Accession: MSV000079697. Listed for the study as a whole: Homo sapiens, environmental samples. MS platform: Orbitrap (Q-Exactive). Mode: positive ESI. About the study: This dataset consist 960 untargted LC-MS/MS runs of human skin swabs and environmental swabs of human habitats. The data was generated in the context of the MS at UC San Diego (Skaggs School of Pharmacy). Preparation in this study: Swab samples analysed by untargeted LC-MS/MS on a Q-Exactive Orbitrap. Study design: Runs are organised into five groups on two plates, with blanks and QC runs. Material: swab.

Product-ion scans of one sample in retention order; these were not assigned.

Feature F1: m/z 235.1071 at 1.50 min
235.106 -- 100,
190.123 -- 24,
213.922 -- 11,
95.050 -- 11,
99.988 -- 9,
177.092 -- 8,
121.066 -- 7,
213.047 -- 6,
109.066 -- 6,
117.999 -- 6,
175.076 -- 5,
99.045 -- 5,
81.071 -- 3,
177.056 -- 3

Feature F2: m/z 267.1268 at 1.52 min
109.066 -- 100,
209.082 -- 92,
206.118 -- 83,
207.103 -- 77,
99.046 -- 76,
123.046 -- 57,
123.082 -- 56,
95.051 -- 53,
105.071 -- 40,
85.066 -- 34,
120.082 -- 30,
101.061 -- 29,
125.061 -- 28,
95.086 -- 28

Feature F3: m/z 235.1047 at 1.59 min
235.106 -- 100,
189.046 -- 19,
84.960 -- 15,
95.050 -- 12,
213.926 -- 11,
177.090 -- 11,
207.057 -- 10,
109.066 -- 8,
217.042 -- 7,
188.131 -- 6,
147.035 -- 6,
125.098 -- 6,
99.046 -- 6,
213.046 -- 6

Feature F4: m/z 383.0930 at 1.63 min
383.094 -- 100,
252.139 -- 8,
171.103 -- 4,
109.066 -- 3,
123.045 -- 3,
127.040 -- 2,
139.040 -- 2,
110.072 -- 2,
187.135 -- 2,
93.071 -- 2,
95.050 -- 2,
138.056 -- 2,
163.063 -- 2,
181.050 -- 2

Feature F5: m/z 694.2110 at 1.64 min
139.039 -- 100,
283.059 -- 31,
287.060 -- 24,
301.071 -- 23,
421.092 -- 22,
439.102 -- 21,
299.056 -- 14,
259.060 -- 14,
591.148 -- 10,
179.036 -- 8,
140.044 -- 7,
163.041 -- 7,
123.046 -- 7,
422.104 -- 6

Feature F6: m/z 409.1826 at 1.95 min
409.183 -- 100,
278.161 -- 15,
391.193 -- 4,
368.228 -- 4,
279.163 -- 1,
392.199 -- 1,
86.061 -- 1,
89.060 -- 1,
87.045 -- 1,
136.063 -- 1,
260.154 -- 1,
278.132 -- 1,
133.087 -- 1,
274.081 -- 1

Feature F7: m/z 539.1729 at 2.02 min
539.174 -- 100,
419.225 -- 16,
151.039 -- 8,
415.253 -- 7,
460.310 -- 7,
133.088 -- 6,
283.156 -- 6,
89.061 -- 6,
281.135 -- 5,
420.237 -- 3,
181.052 -- 3,
177.113 -- 2,
283.122 -- 1,
282.143 -- 1

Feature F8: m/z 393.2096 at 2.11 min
393.209 -- 100,
149.023 -- 19,
278.160 -- 12,
150.027 -- 10,
209.079 -- 6,
86.098 -- 5,
120.082 -- 3,
109.066 -- 3,
167.035 -- 3,
95.050 -- 2,
121.041 -- 2,
185.166 -- 2,
151.030 -- 1,
213.163 -- 1

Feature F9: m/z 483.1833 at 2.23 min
137.060 -- 100,
154.123 -- 73,
156.011 -- 65,
172.135 -- 50,
303.087 -- 46,
191.107 -- 44,
138.065 -- 43,
184.076 -- 39,
271.037 -- 39,
87.046 -- 35,
215.143 -- 32,
195.102 -- 27,
351.146 -- 27,
153.056 -- 27

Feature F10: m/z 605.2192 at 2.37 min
605.220 -- 100,
86.097 -- 4,
397.126 -- 2,
445.184 -- 2,
189.052 -- 1,
590.197 -- 1,
249.116 -- 1,
181.052 -- 1,
444.183 -- 1,
89.061 -- 1,
443.177 -- 1,
398.135 -- 1,
151.040 -- 1

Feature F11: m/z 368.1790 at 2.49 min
236.139 -- 100,
218.129 -- 44,
237.142 -- 16,
219.132 -- 8,
148.050 -- 6,
351.215 -- 6,
181.049 -- 4,
99.044 -- 3,
109.065 -- 3,
349.203 -- 2,
165.091 -- 2,
368.176 -- 2,
139.050 -- 2,
351.179 -- 2

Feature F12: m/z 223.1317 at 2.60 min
223.130 -- 100,
99.044 -- 31,
207.138 -- 30,
123.081 -- 25,
109.065 -- 19,
149.096 -- 18,
95.050 -- 18,
121.101 -- 17,
119.086 -- 17,
107.086 -- 16,
137.096 -- 16,
165.093 -- 14,
167.107 -- 14,
163.112 -- 14

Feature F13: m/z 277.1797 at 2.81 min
259.169 -- 100,
93.070 -- 83,
109.101 -- 79,
107.086 -- 77,
147.117 -- 77,
157.101 -- 73,
105.070 -- 73,
119.086 -- 61,
95.086 -- 60,
81.070 -- 56,
95.050 -- 55,
159.119 -- 51,
145.101 -- 50,
131.086 -- 49

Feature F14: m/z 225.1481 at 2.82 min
207.138 -- 100,
225.146 -- 60,
99.044 -- 38,
149.096 -- 31,
137.096 -- 27,
109.103 -- 26,
167.107 -- 25,
123.081 -- 24,
107.086 -- 21,
121.101 -- 21,
125.096 -- 19,
208.141 -- 17,
133.101 -- 16,
95.086 -- 16

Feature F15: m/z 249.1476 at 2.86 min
249.150 -- 100,
95.050 -- 28,
191.106 -- 22,
163.111 -- 21,
145.101 -- 18,
99.044 -- 17,
81.070 -- 17,
173.096 -- 16,
105.071 -- 15,
153.070 -- 15,
107.086 -- 15,
95.086 -- 15,
93.070 -- 14,
189.130 -- 14

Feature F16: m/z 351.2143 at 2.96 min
99.045 -- 100,
293.178 -- 97,
107.087 -- 94,
93.070 -- 77,
333.210 -- 74,
95.050 -- 73,
123.081 -- 71,
135.081 -- 69,
133.101 -- 68,
81.071 -- 68,
125.096 -- 66,
207.138 -- 66,
109.065 -- 65,
149.098 -- 63

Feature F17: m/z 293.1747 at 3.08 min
107.087 -- 100,
99.044 -- 88,
123.081 -- 86,
293.178 -- 84,
93.071 -- 80,
95.086 -- 79,
125.098 -- 74,
109.101 -- 70,
109.065 -- 66,
229.074 -- 65,
91.055 -- 64,
81.070 -- 63,
149.096 -- 63,
119.087 -- 61

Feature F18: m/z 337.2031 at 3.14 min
95.050 -- 100,
107.086 -- 93,
123.081 -- 87,
93.071 -- 85,
125.096 -- 83,
109.065 -- 74,
135.082 -- 74,
153.093 -- 73,
95.087 -- 72,
133.101 -- 72,
99.045 -- 69,
91.055 -- 67,
85.066 -- 66,
119.086 -- 65

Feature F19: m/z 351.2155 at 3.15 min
351.220 -- 100,
99.044 -- 13,
109.066 -- 11,
93.070 -- 10,
111.081 -- 9,
293.177 -- 9,
135.082 -- 9,
165.093 -- 8,
95.051 -- 8,
85.065 -- 8,
121.102 -- 8,
125.096 -- 8,
95.086 -- 8,
123.081 -- 7

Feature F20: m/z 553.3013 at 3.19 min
553.301 -- 100,
553.219 -- 4

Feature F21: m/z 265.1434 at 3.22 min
99.044 -- 100,
265.147 -- 99,
93.070 -- 68,
95.086 -- 68,
95.050 -- 61,
109.065 -- 61,
119.087 -- 60,
85.065 -- 59,
249.152 -- 58,
209.120 -- 58,
173.060 -- 57,
107.086 -- 56,
165.091 -- 56,
123.081 -- 55

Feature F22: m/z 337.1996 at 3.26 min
337.198 -- 100,
107.049 -- 21,
109.065 -- 11,
105.070 -- 10,
99.044 -- 9,
123.081 -- 9,
145.101 -- 9,
317.114 -- 9,
95.050 -- 9,
133.101 -- 8,
205.123 -- 8,
95.086 -- 8,
81.070 -- 8,
153.091 -- 8

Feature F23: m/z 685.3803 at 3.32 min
685.380 -- 100

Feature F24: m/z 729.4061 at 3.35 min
729.406 -- 100,
83.050 -- 1

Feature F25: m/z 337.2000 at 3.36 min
337.198 -- 100,
107.086 -- 31,
175.112 -- 24,
133.101 -- 24,
109.065 -- 23,
111.081 -- 23,
95.087 -- 23,
105.070 -- 23,
319.190 -- 23,
93.071 -- 22,
81.070 -- 22,
301.179 -- 22,
99.045 -- 21,
145.103 -- 20

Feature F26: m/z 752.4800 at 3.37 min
89.060 -- 100,
133.088 -- 52,
87.045 -- 28,
119.052 -- 26,
163.078 -- 24,
81.035 -- 18,
147.049 -- 18,
177.114 -- 17,
251.134 -- 14,
207.108 -- 13,
93.038 -- 13,
79.056 -- 11,
189.095 -- 10,
105.071 -- 9

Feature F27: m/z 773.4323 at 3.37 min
773.432 -- 100,
81.035 -- 1,
89.061 -- 1,
95.050 -- 1,
83.050 -- 1,
105.071 -- 1

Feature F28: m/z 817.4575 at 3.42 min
817.458 -- 100,
81.035 -- 2,
105.071 -- 1,
91.925 -- 1,
93.071 -- 1,
95.050 -- 1,
79.055 -- 1,
81.071 -- 1,
131.087 -- 1,
181.051 -- 1,
83.050 -- 1,
782.218 -- 1,
107.050 -- 1,
149.097 -- 1

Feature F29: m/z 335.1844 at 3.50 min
335.183 -- 100,
120.081 -- 12,
107.086 -- 12,
93.070 -- 11,
125.098 -- 11,
109.065 -- 10,
123.081 -- 10,
149.098 -- 9,
95.086 -- 9,
99.045 -- 8,
317.179 -- 8,
95.050 -- 8,
81.070 -- 8,
105.070 -- 8

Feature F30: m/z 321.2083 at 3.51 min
321.210 -- 100,
93.070 -- 76,
81.070 -- 68,
107.086 -- 64,
85.065 -- 55,
133.101 -- 55,
135.081 -- 54,
95.086 -- 52,
159.119 -- 52,
105.070 -- 50,
145.101 -- 49,
123.081 -- 48,
109.065 -- 48,
109.102 -- 47

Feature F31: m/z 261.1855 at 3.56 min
147.117 -- 100,
159.117 -- 82,
261.189 -- 76,
105.070 -- 70,
133.101 -- 68,
107.086 -- 68,
145.101 -- 68,
119.086 -- 66,
93.070 -- 65,
81.070 -- 56,
95.086 -- 54,
109.065 -- 54,
185.132 -- 52,
135.081 -- 48

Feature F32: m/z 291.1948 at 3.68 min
107.086 -- 100,
133.101 -- 82,
93.070 -- 78,
81.070 -- 77,
125.098 -- 77,
135.082 -- 76,
123.081 -- 76,
149.098 -- 76,
109.065 -- 73,
127.113 -- 72,
109.102 -- 70,
275.202 -- 69,
99.044 -- 67,
147.117 -- 65

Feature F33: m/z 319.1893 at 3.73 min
319.188 -- 100,
85.065 -- 26,
107.087 -- 22,
145.101 -- 21,
81.071 -- 20,
133.103 -- 19,
109.065 -- 19,
149.098 -- 19,
93.070 -- 18,
95.086 -- 18,
105.070 -- 18,
99.044 -- 16,
301.183 -- 16,
159.119 -- 16

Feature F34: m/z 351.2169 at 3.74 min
351.220 -- 100,
99.044 -- 34,
125.096 -- 33,
107.086 -- 29,
333.205 -- 27,
209.120 -- 25,
93.070 -- 25,
95.086 -- 23,
119.086 -- 22,
123.081 -- 21,
149.098 -- 19,
81.071 -- 19,
121.101 -- 18,
147.117 -- 18

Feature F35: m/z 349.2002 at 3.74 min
349.198 -- 100,
99.044 -- 9,
125.098 -- 9,
93.070 -- 8,
107.086 -- 8,
109.065 -- 7,
333.205 -- 7,
123.082 -- 6,
133.101 -- 6,
119.087 -- 6,
95.050 -- 6,
95.087 -- 6,
111.082 -- 6,
109.103 -- 6

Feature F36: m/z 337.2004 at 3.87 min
337.198 -- 100,
93.070 -- 16,
95.087 -- 15,
107.086 -- 14,
125.096 -- 13,
123.080 -- 13,
133.101 -- 13,
81.070 -- 12,
145.103 -- 12,
109.065 -- 12,
119.086 -- 12,
121.103 -- 11,
105.070 -- 11,
109.101 -- 11

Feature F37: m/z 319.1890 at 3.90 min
91.055 -- 100,
115.076 -- 71,
85.065 -- 64,
228.232 -- 54,
107.087 -- 53,
133.103 -- 51,
105.070 -- 46,
145.101 -- 45,
81.070 -- 43,
93.070 -- 41,
119.086 -- 40,
159.117 -- 37,
95.086 -- 37,
125.098 -- 35

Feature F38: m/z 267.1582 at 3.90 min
267.161 -- 100,
95.086 -- 35,
99.045 -- 30,
93.070 -- 29,
147.117 -- 26,
81.070 -- 25,
123.081 -- 25,
109.102 -- 24,
107.086 -- 24,
249.148 -- 24,
209.120 -- 23,
121.101 -- 23,
125.096 -- 21,
119.086 -- 20

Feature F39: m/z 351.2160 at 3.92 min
351.221 -- 100,
99.045 -- 20,
95.086 -- 19,
109.065 -- 18,
107.086 -- 18,
125.096 -- 17,
119.086 -- 17,
81.071 -- 16,
93.070 -- 16,
105.070 -- 15,
95.050 -- 14,
109.103 -- 14,
145.101 -- 14,
121.101 -- 13

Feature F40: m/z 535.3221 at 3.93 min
535.328 -- 100,
125.096 -- 9,
227.128 -- 8,
107.086 -- 7,
213.112 -- 6,
373.185 -- 6,
309.166 -- 6,
95.086 -- 6,
81.071 -- 6,
93.070 -- 6,
109.065 -- 6,
119.086 -- 6,
95.050 -- 5,
517.320 -- 5

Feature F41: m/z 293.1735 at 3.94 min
293.178 -- 100,
93.070 -- 67,
107.086 -- 64,
105.070 -- 63,
99.044 -- 58,
95.086 -- 56,
81.070 -- 48,
125.096 -- 47,
133.103 -- 46,
109.101 -- 46,
147.117 -- 43,
95.051 -- 43,
127.113 -- 42,
109.066 -- 41

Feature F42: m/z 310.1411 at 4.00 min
99.044 -- 100,
95.086 -- 94,
107.086 -- 94,
123.081 -- 94,
93.070 -- 89,
125.096 -- 80,
81.070 -- 76,
275.205 -- 76,
119.086 -- 65,
109.101 -- 63,
133.103 -- 63,
109.065 -- 61,
121.101 -- 60,
105.070 -- 58

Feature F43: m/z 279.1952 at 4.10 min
111.117 -- 100,
261.185 -- 78,
95.086 -- 64,
93.070 -- 58,
107.086 -- 54,
81.070 -- 50,
121.065 -- 49,
109.101 -- 48,
105.070 -- 43,
135.117 -- 42,
159.117 -- 40,
109.066 -- 39,
119.086 -- 37,
123.081 -- 36

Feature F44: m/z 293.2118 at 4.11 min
151.112 -- 100,
107.086 -- 83,
133.101 -- 80,
93.070 -- 78,
95.086 -- 74,
81.070 -- 72,
209.117 -- 70,
95.051 -- 69,
127.112 -- 65,
109.102 -- 65,
121.101 -- 60,
119.086 -- 57,
105.070 -- 56,
123.081 -- 56

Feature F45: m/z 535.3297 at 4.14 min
535.328 -- 100,
125.096 -- 17,
107.086 -- 14,
187.098 -- 14,
95.050 -- 13,
81.070 -- 12,
109.065 -- 11,
149.096 -- 11,
95.086 -- 9,
97.065 -- 9,
93.070 -- 8,
121.102 -- 8,
119.086 -- 8,
83.050 -- 8

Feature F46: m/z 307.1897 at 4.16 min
307.194 -- 100,
99.044 -- 85,
291.200 -- 83,
95.086 -- 73,
119.087 -- 62,
107.086 -- 60,
121.103 -- 58,
105.071 -- 56,
93.071 -- 56,
81.070 -- 53,
109.066 -- 51,
133.103 -- 46,
289.185 -- 46,
95.050 -- 45

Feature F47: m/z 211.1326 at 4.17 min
149.060 -- 100,
105.034 -- 65,
211.136 -- 52,
193.122 -- 51,
95.086 -- 51,
81.070 -- 49,
99.044 -- 46,
111.044 -- 44,
93.070 -- 44,
133.101 -- 41,
83.086 -- 41,
107.086 -- 39,
95.050 -- 37,
81.034 -- 36

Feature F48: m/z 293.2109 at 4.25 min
107.086 -- 100,
259.169 -- 98,
93.070 -- 97,
277.185 -- 96,
275.205 -- 92,
81.070 -- 85,
95.086 -- 84,
149.096 -- 78,
119.086 -- 76,
133.101 -- 76,
121.101 -- 75,
109.102 -- 73,
151.112 -- 68,
277.220 -- 60

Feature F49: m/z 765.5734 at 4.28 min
240.232 -- 100,
241.235 -- 16,
343.295 -- 10,
344.298 -- 2

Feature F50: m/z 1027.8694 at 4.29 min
240.232 -- 100,
343.295 -- 22,
241.235 -- 16,
344.298 -- 5

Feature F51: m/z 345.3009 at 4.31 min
241.235 -- 100,
240.232 -- 32,
242.238 -- 20,
241.212 -- 5,
184.178 -- 2

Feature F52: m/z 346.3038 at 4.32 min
242.238 -- 100,
241.235 -- 60,
240.232 -- 32,
243.241 -- 15,
113.060 -- 4

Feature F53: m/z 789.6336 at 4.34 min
240.232 -- 100,
365.277 -- 62,
371.149 -- 26,
241.240 -- 14,
307.277 -- 12,
343.301 -- 10,
262.218 -- 10,
167.072 -- 10,
366.286 -- 9,
81.035 -- 9,
177.056 -- 8,
79.055 -- 8,
83.050 -- 7,
126.054 -- 7

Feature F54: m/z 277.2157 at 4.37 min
131.049 -- 100,
95.086 -- 76,
81.070 -- 72,
93.070 -- 71,
107.086 -- 70,
132.059 -- 67,
105.070 -- 64,
111.081 -- 61,
121.101 -- 59,
109.101 -- 58,
91.055 -- 58,
135.117 -- 50,
119.086 -- 47,
109.065 -- 46

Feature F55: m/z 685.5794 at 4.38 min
240.232 -- 100,
241.235 -- 16,
125.098 -- 15,
107.086 -- 15,
227.131 -- 15,
343.302 -- 12,
81.071 -- 11,
99.045 -- 11,
93.071 -- 11,
89.061 -- 10,
95.051 -- 10,
149.098 -- 10,
123.082 -- 9,
95.087 -- 8

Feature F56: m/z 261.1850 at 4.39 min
159.117 -- 100,
261.189 -- 67,
107.086 -- 56,
105.070 -- 56,
133.101 -- 55,
81.070 -- 53,
93.070 -- 52,
119.086 -- 49,
95.086 -- 49,
145.101 -- 47,
109.101 -- 45,
185.132 -- 38,
147.117 -- 36,
121.101 -- 36

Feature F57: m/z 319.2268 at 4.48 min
229.179 -- 100,
273.221 -- 96,
95.086 -- 77,
255.211 -- 74,
81.070 -- 73,
107.086 -- 56,
109.102 -- 54,
155.143 -- 53,
133.103 -- 48,
93.070 -- 47,
301.221 -- 46,
105.070 -- 42,
151.112 -- 41,
123.117 -- 40

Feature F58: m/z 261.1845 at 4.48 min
159.117 -- 100,
109.102 -- 96,
107.086 -- 82,
93.070 -- 74,
95.086 -- 66,
105.070 -- 66,
133.101 -- 61,
121.103 -- 59,
81.070 -- 59,
145.101 -- 55,
119.086 -- 54,
135.117 -- 47,
147.117 -- 41,
157.101 -- 38

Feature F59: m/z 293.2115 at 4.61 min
275.200 -- 100,
107.086 -- 73,
95.086 -- 63,
149.096 -- 58,
93.070 -- 57,
81.070 -- 52,
151.112 -- 48,
109.102 -- 44,
121.101 -- 43,
119.087 -- 42,
125.098 -- 42,
105.070 -- 40,
95.050 -- 39,
133.103 -- 39

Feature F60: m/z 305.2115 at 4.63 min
287.201 -- 100,
93.070 -- 99,
305.216 -- 97,
107.086 -- 90,
95.086 -- 74,
147.117 -- 61,
81.070 -- 61,
159.117 -- 57,
145.103 -- 53,
133.103 -- 52,
135.080 -- 52,
119.087 -- 51,
109.102 -- 49,
105.070 -- 48

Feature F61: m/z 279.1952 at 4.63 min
95.086 -- 100,
81.070 -- 89,
109.101 -- 72,
127.112 -- 63,
107.086 -- 54,
93.070 -- 52,
125.061 -- 48,
121.101 -- 48,
135.119 -- 45,
133.101 -- 39,
261.189 -- 35,
159.117 -- 34,
149.023 -- 32,
119.086 -- 31

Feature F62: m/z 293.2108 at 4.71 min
151.112 -- 100,
93.070 -- 78,
81.070 -- 77,
277.221 -- 76,
95.086 -- 74,
107.086 -- 69,
99.081 -- 65,
121.101 -- 57,
163.112 -- 55,
133.101 -- 55,
95.050 -- 54,
119.086 -- 53,
109.103 -- 52,
125.096 -- 46

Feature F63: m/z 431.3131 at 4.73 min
254.248 -- 100,
255.251 -- 22,
298.274 -- 15,
299.277 -- 4

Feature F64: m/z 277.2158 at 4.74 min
95.086 -- 100,
81.070 -- 90,
121.101 -- 73,
93.070 -- 71,
107.086 -- 70,
135.117 -- 54,
105.070 -- 54,
119.086 -- 54,
133.101 -- 51,
109.102 -- 49,
261.189 -- 44,
91.055 -- 39,
147.117 -- 38,
193.125 -- 38

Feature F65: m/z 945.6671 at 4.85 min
268.263 -- 100,
269.267 -- 19,
371.326 -- 13,
268.236 -- 5,
393.309 -- 4,
372.330 -- 3

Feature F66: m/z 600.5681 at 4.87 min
268.263 -- 100,
269.267 -- 22,
371.327 -- 12,
268.236 -- 4,
227.128 -- 4,
125.096 -- 4,
89.060 -- 4,
372.330 -- 3,
105.070 -- 3,
97.102 -- 3,
133.086 -- 3,
230.248 -- 2,
199.169 -- 2,
109.101 -- 2

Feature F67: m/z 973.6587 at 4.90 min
268.263 -- 100,
269.266 -- 18,
371.326 -- 12,
268.236 -- 5,
372.330 -- 3

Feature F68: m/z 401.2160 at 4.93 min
201.115 -- 100,
111.046 -- 52,
129.056 -- 31,
101.061 -- 20,
113.965 -- 15,
202.119 -- 13,
147.067 -- 13,
183.104 -- 12,
273.175 -- 11,
83.051 -- 9,
211.931 -- 8,
255.163 -- 8,
270.247 -- 7,
286.201 -- 6

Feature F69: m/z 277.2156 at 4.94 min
95.086 -- 100,
81.070 -- 98,
93.070 -- 82,
107.086 -- 82,
121.101 -- 60,
109.101 -- 57,
135.117 -- 51,
133.101 -- 48,
105.070 -- 42,
119.086 -- 42,
149.132 -- 39,
147.117 -- 39,
149.023 -- 38,
91.055 -- 37

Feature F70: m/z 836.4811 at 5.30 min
341.266 -- 100,
342.269 -- 22,
421.223 -- 16,
89.060 -- 5,
422.226 -- 3,
227.200 -- 3,
133.086 -- 3

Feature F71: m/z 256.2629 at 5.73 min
76.077 -- 100,
88.077 -- 42,
240.236 -- 28,
130.027 -- 25,
102.093 -- 25,
95.087 -- 21,
116.109 -- 13,
81.071 -- 11,
83.087 -- 11,
172.074 -- 10,
109.103 -- 9,
97.103 -- 9,
201.167 -- 9,
241.220 -- 8

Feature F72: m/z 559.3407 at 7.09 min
279.027 -- 100,
222.965 -- 65,
335.090 -- 17,
280.030 -- 13,
204.954 -- 9,
281.023 -- 8,
223.967 -- 6,
128.923 -- 6,
278.999 -- 5,
95.050 -- 5,
127.023 -- 5,
261.021 -- 4,
149.098 -- 4,
188.979 -- 3

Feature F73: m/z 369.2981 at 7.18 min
369.298 -- 100,
85.077 -- 23,
268.267 -- 3,
325.217 -- 3,
90.978 -- 2,
93.091 -- 1,
77.058 -- 1,
112.088 -- 1

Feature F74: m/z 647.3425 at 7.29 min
647.340 -- 100,
117.091 -- 12,
527.393 -- 11,
175.135 -- 6,
115.077 -- 6,
233.179 -- 4,
528.405 -- 4,
99.081 -- 4,
173.119 -- 3,
87.045 -- 2,
89.061 -- 2,
133.087 -- 2,
85.102 -- 2,
113.061 -- 2

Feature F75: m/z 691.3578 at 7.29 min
691.366 -- 100,
571.418 -- 16,
117.091 -- 14,
115.077 -- 6,
572.430 -- 5,
173.156 -- 5,
85.102 -- 5,
175.135 -- 4,
87.045 -- 4,
89.061 -- 4,
133.088 -- 4,
115.113 -- 2,
99.082 -- 2,
233.177 -- 2

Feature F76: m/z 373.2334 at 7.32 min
327.227 -- 100,
90.978 -- 72,
328.236 -- 20,
91.925 -- 9,
327.193 -- 7,
135.119 -- 4,
176.193 -- 4

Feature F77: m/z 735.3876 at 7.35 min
735.391 -- 100,
615.444 -- 17,
89.060 -- 11,
117.093 -- 9,
616.462 -- 8,
87.045 -- 5,
133.087 -- 4,
226.954 -- 3,
85.102 -- 3,
233.179 -- 3,
175.135 -- 3,
158.966 -- 2,
241.866 -- 2,
446.055 -- 2

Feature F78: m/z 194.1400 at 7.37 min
112.087 -- 100,
136.087 -- 99,
194.143 -- 74,
177.113 -- 69,
111.092 -- 65,
110.072 -- 54,
153.113 -- 49,
135.044 -- 45,
149.082 -- 45,
85.077 -- 41,
151.100 -- 39,
97.076 -- 34,
152.118 -- 34,
124.087 -- 34

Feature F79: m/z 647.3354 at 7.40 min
647.341 -- 100,
527.391 -- 12,
117.092 -- 7,
528.406 -- 6,
85.102 -- 5,
89.061 -- 4,
226.902 -- 2,
133.087 -- 2,
91.926 -- 2,
175.134 -- 2,
567.386 -- 2,
87.045 -- 2,
354.174 -- 1,
354.391 -- 1

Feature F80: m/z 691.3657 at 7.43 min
691.365 -- 100,
571.418 -- 20,
117.093 -- 7,
572.433 -- 6,
133.088 -- 5,
89.061 -- 5,
115.076 -- 5,
87.045 -- 4,
177.114 -- 2,
85.102 -- 1,
216.927 -- 1,
90.978 -- 1,
175.135 -- 1,
91.929 -- 1

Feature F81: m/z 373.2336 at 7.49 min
327.227 -- 100,
90.978 -- 64,
373.236 -- 23,
328.235 -- 19,
327.192 -- 5,
285.784 -- 4,
294.819 -- 4,
315.895 -- 3,
158.965 -- 3,
154.950 -- 3

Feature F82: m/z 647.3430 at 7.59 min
647.341 -- 100,
527.400 -- 16,
85.102 -- 5,
389.256 -- 5,
528.404 -- 4,
149.835 -- 4,
205.229 -- 4,
175.135 -- 4,
117.092 -- 4,
606.225 -- 4,
133.087 -- 4,
89.061 -- 4,
158.967 -- 4,
91.928 -- 4

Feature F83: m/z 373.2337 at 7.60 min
90.977 -- 100,
327.227 -- 98,
373.237 -- 30,
328.236 -- 23,
327.192 -- 6,
269.270 -- 5,
191.931 -- 4,
284.772 -- 4,
101.907 -- 4,
335.756 -- 4,
80.061 -- 3

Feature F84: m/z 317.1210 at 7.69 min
317.120 -- 100,
80.948 -- 34,
82.946 -- 12,
90.978 -- 12,
253.865 -- 3,
150.066 -- 3,
149.061 -- 2,
124.088 -- 2,
277.147 -- 2,
108.056 -- 2,
112.088 -- 2,
105.035 -- 2,
110.073 -- 2

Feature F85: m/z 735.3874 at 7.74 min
226.951 -- 100,
90.977 -- 61,
158.964 -- 55,
687.439 -- 53,
692.135 -- 45,
687.940 -- 40,
615.446 -- 28,
692.479 -- 15,
616.463 -- 12,
711.822 -- 9,
688.450 -- 6,
692.808 -- 5,
712.484 -- 5,
712.811 -- 5

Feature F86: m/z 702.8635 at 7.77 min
226.951 -- 100,
158.964 -- 50,
90.977 -- 38,
362.926 -- 19,
294.944 -- 7,
226.930 -- 6,
430.915 -- 6,
227.954 -- 5,
80.949 -- 3,
216.926 -- 3,
296.870 -- 2

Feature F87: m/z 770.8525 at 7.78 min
226.951 -- 100,
158.964 -- 51,
90.977 -- 38,
362.926 -- 20,
430.915 -- 10,
294.944 -- 10,
633.464 -- 6,
226.931 -- 6,
216.926 -- 3,
89.061 -- 3,
306.898 -- 3,
286.994 -- 3,
691.509 -- 3,
745.443 -- 3

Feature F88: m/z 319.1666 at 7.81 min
319.166 -- 100,
274.854 -- 26,
184.889 -- 14,
272.854 -- 7,
234.864 -- 5,
256.847 -- 4,
90.978 -- 3,
149.073 -- 2,
273.864 -- 2,
216.852 -- 2,
213.117 -- 1,
252.880 -- 1,
89.061 -- 1,
278.145 -- 1

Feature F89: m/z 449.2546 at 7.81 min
369.297 -- 100,
90.977 -- 32,
370.307 -- 21,
91.925 -- 6,
164.921 -- 4,
158.967 -- 4,
133.087 -- 4,
80.949 -- 4,
102.957 -- 4,
89.061 -- 4,
108.899 -- 3

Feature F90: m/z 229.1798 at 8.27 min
192.911 -- 100,
84.960 -- 90,
210.921 -- 67,
174.900 -- 33,
229.183 -- 29,
200.921 -- 25,
220.909 -- 21,
218.932 -- 20,
95.087 -- 16,
102.972 -- 16,
81.071 -- 14,
85.102 -- 6,
155.144 -- 5,
151.040 -- 5

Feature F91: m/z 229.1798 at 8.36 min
192.911 -- 100,
84.960 -- 89,
210.921 -- 70,
200.919 -- 40,
229.179 -- 35,
174.902 -- 23,
218.933 -- 21,
102.972 -- 20,
95.087 -- 19,
220.909 -- 18,
81.071 -- 15,
85.102 -- 6,
151.040 -- 6,
173.155 -- 6

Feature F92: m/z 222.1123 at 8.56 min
155.975 -- 100,
200.972 -- 98,
222.116 -- 68,
177.956 -- 62,
156.983 -- 43,
119.051 -- 28,
113.965 -- 27,
178.125 -- 25,
159.972 -- 21,
174.995 -- 20,
141.960 -- 20,
135.046 -- 14,
137.966 -- 14,
132.960 -- 14

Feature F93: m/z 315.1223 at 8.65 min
149.060 -- 100,
105.035 -- 16,
150.063 -- 12

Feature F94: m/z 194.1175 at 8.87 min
194.121 -- 100,
135.046 -- 46,
170.976 -- 11,
89.061 -- 8,
141.972 -- 5,
136.050 -- 5,
142.980 -- 4,
107.051 -- 3,
172.955 -- 3,
149.964 -- 3,
109.960 -- 3,
133.086 -- 3,
172.980 -- 2,
188.927 -- 2
